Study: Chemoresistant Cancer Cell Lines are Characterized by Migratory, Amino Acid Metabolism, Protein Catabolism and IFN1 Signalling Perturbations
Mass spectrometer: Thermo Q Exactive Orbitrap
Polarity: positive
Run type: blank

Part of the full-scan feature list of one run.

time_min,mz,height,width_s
19.30,599.4014,1.2e6,165
19.30,139.0502,3.5e5,11
19.30,122.9456,3.2e5,20
19.30,213.1776,2.6e5,22
19.30,370.0127,2.4e5,8
19.32,145.0309,5.3e5,11
19.32,208.0868,4.1e5,54
19.32,232.1907,3.4e5,35
19.32,194.0844,3.1e5,23
19.32,412.1922,2.8e5,13
19.32,242.7921,2.5e5,7
19.33,144.9357,7.9e5,18
19.33,462.3499,4.6e5,32
19.33,176.8684,4.1e5,13
19.33,279.1591,3.8e5,29
19.33,147.1686,3.1e5,14
19.35,502.7108,4.4e5,50
19.35,414.7812,3.7e5,18
19.37,146.9997,1.1e6,5
19.37,330.1235,3.8e5,20
19.37,136.0756,3.2e5,22
19.37,340.2044,3.0e5,11
19.37,94.9266,2.9e5,14
19.38,697.5396,7.6e5,54
19.38,600.4044,5.6e5,44
19.38,272.2334,3.7e5,7
19.38,103.9514,2.9e5,6
19.40,150.1125,4.7e5,75
19.40,250.8430,2.7e5,14
19.41,156.0768,6.5e5,34
19.41,400.2441,3.7e5,25
19.41,324.8657,3.2e5,23
19.41,419.0573,3.1e5,10
19.41,333.8112,2.8e5,48
19.43,146.9963,5.9e5,20
19.43,147.0762,2.1e5,5
19.44,640.6987,3.5e5,5
19.46,145.0053,9.9e5,15
19.47,106.0864,1.2e6,141
19.47,331.2539,1.1e6,119
19.47,375.2390,5.2e5,23
19.47,113.0709,3.2e5,9
19.47,177.8785,2.7e5,6
19.47,540.7420,1.7e5,5
19.47,398.7692,1.7e5,5
19.50,106.9571,2.1e5,14
19.52,681.5162,1.1e6,162
19.52,476.3299,3.4e5,29
19.52,722.6836,2.3e5,8
19.53,388.2529,3.4e5,13
19.53,660.6815,2.9e5,5
19.53,222.1123,2.7e5,8
19.53,232.1904,2.4e5,6
19.55,114.0915,3.5e5,49
19.56,151.0292,3.4e5,41
19.56,94.9329,2.4e5,11
19.58,387.2485,8.7e5,104
19.58,146.9960,4.6e5,7
19.58,217.1070,3.4e5,54
19.59,146.9609,4.4e5,12
19.59,322.8276,3.3e5,46
19.59,147.1687,2.7e5,17
19.61,472.3768,4.9e5,8
19.61,86.0964,3.3e5,62
19.61,112.9313,3.1e5,12
19.61,498.4012,3.0e5,17
19.61,272.2331,2.6e5,9
19.61,119.0604,2.3e5,10
19.61,383.2168,2.3e5,20
19.62,146.9925,1.2e6,111
19.62,144.9375,1.1e6,6
19.62,147.0002,8.5e5,10
19.62,209.9147,7.3e5,17
19.62,300.2034,7.1e5,14
19.62,146.9347,5.9e5,9
19.62,100.1121,4.3e5,23
19.62,151.8615,4.2e5,36
19.62,85.0639,3.6e5,98
19.62,130.1591,3.4e5,24
19.62,223.0962,3.2e5,9
19.62,113.0708,2.7e5,19
19.62,105.9574,2.6e5,10
19.62,185.1543,2.4e5,10
19.62,122.9694,1.9e5,6
19.64,153.8594,3.3e5,29
19.66,147.0284,3.8e5,27
19.66,278.8300,3.2e5,19
19.66,131.1179,2.9e5,22
19.66,682.5182,2.2e5,9
19.67,144.9665,1.1e6,8
19.67,145.0282,7.4e5,44
19.67,343.3057,3.6e5,25
19.67,186.1240,3.4e5,16
19.67,144.1029,3.3e5,12
19.69,146.9643,5.1e5,5
19.69,421.1733,2.3e5,5
19.70,139.0869,2.3e5,6
19.72,234.1338,2.3e5,6
19.73,100.1120,4.0e5,10
19.73,342.2649,3.0e5,9
19.73,372.2494,2.8e5,31
19.75,145.0069,9.7e5,6
19.75,146.9579,7.8e5,8
19.75,340.3025,5.2e5,9
19.75,176.8694,1.4e5,6
19.76,413.2886,6.1e5,24
19.76,139.0502,2.6e5,14
19.76,456.3528,2.4e5,6
19.76,214.8951,2.0e5,8
19.78,145.0316,3.9e5,12
19.78,145.8685,2.5e5,6
19.78,170.1173,2.3e5,8
19.79,250.1185,4.2e5,31
19.79,147.0762,2.1e5,6
19.81,217.0332,2.8e5,10
19.81,355.2230,2.8e5,32
19.81,144.0657,2.6e5,12
19.82,250.8429,2.5e5,12
19.84,211.9131,6.8e5,38
19.84,166.0861,3.6e5,88
19.84,168.1229,2.6e5,9
19.84,145.9939,1.9e5,6
19.85,151.0967,3.5e5,6
19.85,102.0914,1.6e5,17
19.87,388.2535,2.9e5,17
19.87,219.8989,2.6e5,7
19.87,130.9618,2.2e5,7
19.87,132.0972,2.1e5,7
19.88,343.1445,3.0e5,11
19.88,309.2205,2.8e5,36
19.88,340.2041,2.4e5,7
19.88,383.2169,2.2e5,14
19.90,153.9575,2.3e5,15
19.90,119.0604,2.2e5,7
19.90,300.7065,1.8e5,5
19.91,128.0708,6.7e5,138
19.91,147.0254,3.2e5,40
19.91,198.9229,2.7e5,8
19.93,146.9961,6.2e5,11
19.93,413.2884,6.0e5,19
19.93,146.9629,5.8e5,14
19.93,324.8657,2.7e5,21
19.95,160.1808,3.0e5,14
19.95,456.3523,2.4e5,46
19.98,282.8396,3.8e5,26
19.98,176.8690,2.1e5,7
20.01,144.9666,9.0e5,26
20.01,340.3024,4.7e5,8
20.01,422.8141,2.6e5,11
20.01,232.1906,2.3e5,6
20.01,422.7443,1.8e5,9
20.02,250.8433,2.5e5,4
20.02,113.0709,2.2e5,34
20.04,146.9576,5.0e5,6
20.04,146.9646,4.5e5,18
20.04,103.9505,1.8e5,13
20.05,213.1777,2.2e5,9
20.07,144.9727,1.2e6,51
20.08,147.0043,3.5e5,15
20.08,147.0763,2.7e5,79
20.10,606.7531,2.3e5,14
20.10,344.8403,2.2e5,16
20.11,195.1224,6.0e5,72
20.11,153.8595,2.4e5,27
20.11,842.0347,2.4e5,10
20.13,333.8112,3.2e5,33
20.13,120.0655,2.8e5,82
20.14,131.9697,2.2e5,23
20.14,308.0915,2.1e5,6
20.16,200.8940,4.6e5,22
20.16,424.7422,1.8e5,14
20.18,94.9297,1.0e6,6
20.18,146.9681,6.8e5,75
20.18,146.9603,6.6e5,10
20.18,145.8694,2.7e5,4
20.18,383.2171,2.6e5,8
20.18,144.0658,2.5e5,7
20.18,168.1228,2.5e5,5
20.19,244.8784,1.0e6,84
20.19,145.0049,8.9e5,5
20.19,222.1123,2.6e5,55
20.21,246.8762,4.9e5,68
20.21,266.8657,3.2e5,22
20.21,146.9327,3.1e5,41
20.22,186.1240,2.5e5,49
20.22,129.9578,2.4e5,5
20.24,89.1074,7.8e5,68
20.25,340.3025,5.1e5,24
20.25,145.0088,4.2e5,13
20.25,146.9563,2.2e5,8
20.25,159.1128,2.0e5,17
20.27,119.0897,5.8e5,125
20.27,147.1687,3.2e5,27
20.27,234.8694,3.1e5,31
20.27,102.0914,1.4e5,13
20.28,144.9350,6.9e5,40
20.28,178.9032,5.0e5,19
20.28,324.8259,2.7e5,58
20.28,137.9839,2.2e5,12
20.28,242.8622,1.8e5,11
